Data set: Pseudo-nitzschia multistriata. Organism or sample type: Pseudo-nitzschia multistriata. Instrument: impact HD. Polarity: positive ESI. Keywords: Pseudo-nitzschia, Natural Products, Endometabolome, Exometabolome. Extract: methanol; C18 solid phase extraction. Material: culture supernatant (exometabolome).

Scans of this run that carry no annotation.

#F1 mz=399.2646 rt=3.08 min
**main peaks, 15-100%** 89.016,105.028,119.048,121.027,133.030,133.050,133.066,135.045,147.048,147.083,149.063,161.065,175.083,219.113,311.172,325.187
**other peaks, 0-15%** 107.008,117.031,145.067,162.070,176.087,201.099

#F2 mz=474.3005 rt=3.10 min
**main peaks, 15-100%** 86.999,102.998,109.061,127.075,133.029,147.046,159.048,161.065,173.066,175.082,187.085,199.086,201.100,203.117,229.136,241.138,243.153,273.168,305.196,369.180,391.238,419.230

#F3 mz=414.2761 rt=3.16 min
**main peaks, 15-100%** 89.016,109.061,121.027,133.051,135.045,145.068,147.047,149.063,161.065,163.080,173.067,191.080,192.083,199.085,205.097,217.098,223.110,235.111,247.148,253.123,291.179,311.169

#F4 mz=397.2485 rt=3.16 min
**main peaks, 15-100%** 89.016,121.027,133.030,135.046,145.068,147.047,149.063,161.065,173.067,191.080,199.086,205.097,217.098,235.111,291.179,311.170
**other peaks, 0-15%** 105.029,121.063,133.051,163.081,165.061,247.148

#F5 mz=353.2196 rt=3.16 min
**main peaks, 15-100%** 105.029,107.008,121.027,121.063,133.030,133.050,135.045,145.067,147.046,149.063,155.053,159.084,161.066,165.062,173.068,191.079,209.093,235.112,267.141
**other peaks, 0-15%** 89.015,133.065,163.079

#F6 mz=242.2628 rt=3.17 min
**main peaks, 15-100%** 242.262
**other peaks, 0-15%** 79.007,81.022,83.040,95.041,97.058,107.044,109.021,109.061,121.062,123.043,125.059,139.076,141.035,155.037,155.055,157.068,212.064,214.054,226.071,227.081,229.084

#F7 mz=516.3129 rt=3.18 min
**main peaks, 15-100%** 87.000,102.998,131.034,161.065,163.081,173.067,191.080,205.097,217.099,235.111,247.148,249.128,281.158,291.179
**other peaks, 0-15%** 133.050,135.044,147.033,175.072,187.084,259.151,292.183,293.160

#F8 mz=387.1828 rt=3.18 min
**main peaks, 15-100%** 174.986,331.117
**other peaks, 0-15%** 83.004,98.942,147.084,175.990,193.000,227.024,231.056,275.050,332.121

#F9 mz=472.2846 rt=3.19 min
**main peaks, 15-100%** 87.000,102.998,135.046,145.067,147.047,149.062,161.066,163.081,173.067,175.083,187.084,191.080,205.097,217.099,235.111,237.127,247.147,249.128,267.143,291.179,323.170,369.181

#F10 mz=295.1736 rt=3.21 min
**main peaks, 15-100%** 83.040,84.984,100.982,105.028,119.047,121.064,123.007,123.043,133.065,137.025,137.062,139.077,147.084,151.079,153.022,161.065,165.024,175.083,179.077,193.095,221.094
**other peaks, 0-15%** 203.082

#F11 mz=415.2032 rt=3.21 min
**main peaks, 15-100%** 119.048,135.045
**other peaks, 0-15%** 91.011,107.045,109.061,120.051,133.031,145.067,149.063,161.064,199.086,413.278

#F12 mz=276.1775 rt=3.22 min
**main peaks, 15-100%** 136.040,164.040,220.110
**other peaks, 0-15%** 137.044,165.042,203.062,204.075,221.114,230.074,276.177

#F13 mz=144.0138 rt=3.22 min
**main peaks, 15-100%** 111.982,112.990,126.000,144.014
**other peaks, 0-15%** 70.947,113.993,114.988,127.003

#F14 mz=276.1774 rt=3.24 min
**main peaks, 15-100%** 136.041,164.040,203.061,220.110,230.074,231.076
**other peaks, 0-15%** 91.009,95.044,97.981,107.045,119.047,137.044,146.024,161.065,165.044,202.051,204.066,217.133,221.113,231.113,232.146,276.180

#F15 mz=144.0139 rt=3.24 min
**main peaks, 15-100%** 111.982,112.990,126.001,144.014
**other peaks, 0-15%** 113.995,115.016

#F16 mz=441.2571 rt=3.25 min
**main peaks, 15-100%** 95.043,105.029,109.061,119.048,121.062,129.033,131.050,133.029,133.064,135.045,135.082,137.063,143.051,145.067,147.046,151.080,155.047,159.050,171.085,197.106,211.085,225.104

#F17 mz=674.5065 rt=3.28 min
**main peaks, 15-100%** 104.993,115.037,117.053,175.103,233.110,233.154,276.179,317.156,335.204,346.120,348.120
**other peaks, 0-15%** 99.039,139.078,157.091,161.065,245.073,277.162,337.221,347.126,359.210,365.146,381.137

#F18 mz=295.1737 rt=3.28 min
**main peaks, 15-100%** 84.984,105.029,107.045,109.061,119.047,121.064,133.066,135.082,145.067,147.083,161.065,161.101,163.081,165.060,175.083,177.099,179.079,193.095,209.093
**other peaks, 0-15%** 157.070,189.100,221.094

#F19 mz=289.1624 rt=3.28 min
**main peaks, 15-100%** 213.103,243.153,244.157,271.151
**other peaks, 0-15%** 145.068,173.067,185.104,200.130,201.065,228.127,241.101,272.155

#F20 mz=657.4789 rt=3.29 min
**main peaks, 15-100%** 117.053,133.050,276.180,277.162,295.175,295.209,317.158,335.208,346.120,348.119,361.224,655.378
**other peaks, 0-15%** 89.017,177.084,311.144,313.184,318.165,347.126,349.123,361.183,363.238,365.218

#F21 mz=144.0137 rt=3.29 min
**main peaks, 15-100%** 111.982,112.990,113.994,126.001,144.014
**other peaks, 0-15%** 70.947,97.963,98.984

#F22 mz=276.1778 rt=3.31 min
**main peaks, 15-100%** 133.065,147.084,161.065,217.135,227.084,234.163,257.134,258.138
**other peaks, 0-15%** 105.029,119.048,131.049,146.039,149.063,159.048,159.085,162.068,171.087,173.104,175.082,189.137,231.153,242.109

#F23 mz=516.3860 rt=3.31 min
**main peaks, 15-100%** 104.066,132.066,516.386
**other peaks, 0-15%** 105.070,178.079,252.123

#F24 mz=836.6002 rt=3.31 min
**main peaks, 15-100%** 89.016,133.050,177.084
**other peaks, 0-15%** 87.000,131.035,134.055,155.038,175.066,219.102,221.115,239.127,265.145,283.158,309.176,327.188,371.217,415.242,459.278,753.502,819.571,836.597

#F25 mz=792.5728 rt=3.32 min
**main peaks, 15-100%** 89.016,133.050,177.084
**other peaks, 0-15%** 87.000,131.034,134.054,155.038,175.067,178.087,195.095,221.114,239.129,265.146,283.157,309.176,327.187,371.219,415.246,459.277,775.546,792.574

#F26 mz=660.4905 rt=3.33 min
**main peaks, 15-100%** 89.016,133.050,177.083
**other peaks, 0-15%** 87.000,90.019,102.999,111.077,131.035,134.054,151.064,155.039,175.068,178.088,195.095,221.115,239.128,265.149,283.158,327.189,335.210,371.216,660.493

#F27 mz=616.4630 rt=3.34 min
**main peaks, 15-100%** 89.015,133.050,177.083
**other peaks, 0-15%** 86.999,97.059,102.998,107.030,131.034,134.054,151.066,155.040,175.069,178.087,195.095,205.098,221.114,239.128,283.158,327.184,335.205,540.000,613.341

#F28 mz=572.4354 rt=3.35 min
**main peaks, 15-100%** 89.016,102.998,133.050,177.084,215.103,283.247
**other peaks, 0-15%** 86.999,99.001,121.063,134.054,147.047,149.063,155.039,175.083,179.088,239.127,258.090,283.158,285.104,327.185,421.246,569.336

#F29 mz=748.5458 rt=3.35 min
**main peaks, 15-100%** 89.015,104.991,131.034,132.037,133.051,177.083,247.137,253.069,323.131,328.089,341.142,359.147,377.224,381.136,387.185,389.194,391.149,391.203,391.242,393.212,393.248,437.188

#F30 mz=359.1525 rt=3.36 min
**main peaks, 15-100%** 105.029,191.059,217.077,218.049,219.056,232.066,245.075,246.079,281.114,305.117,323.129
**other peaks, 0-15%** 104.993,106.033,193.075,203.059,204.067,219.093,231.058,280.107,295.132,308.105,324.133
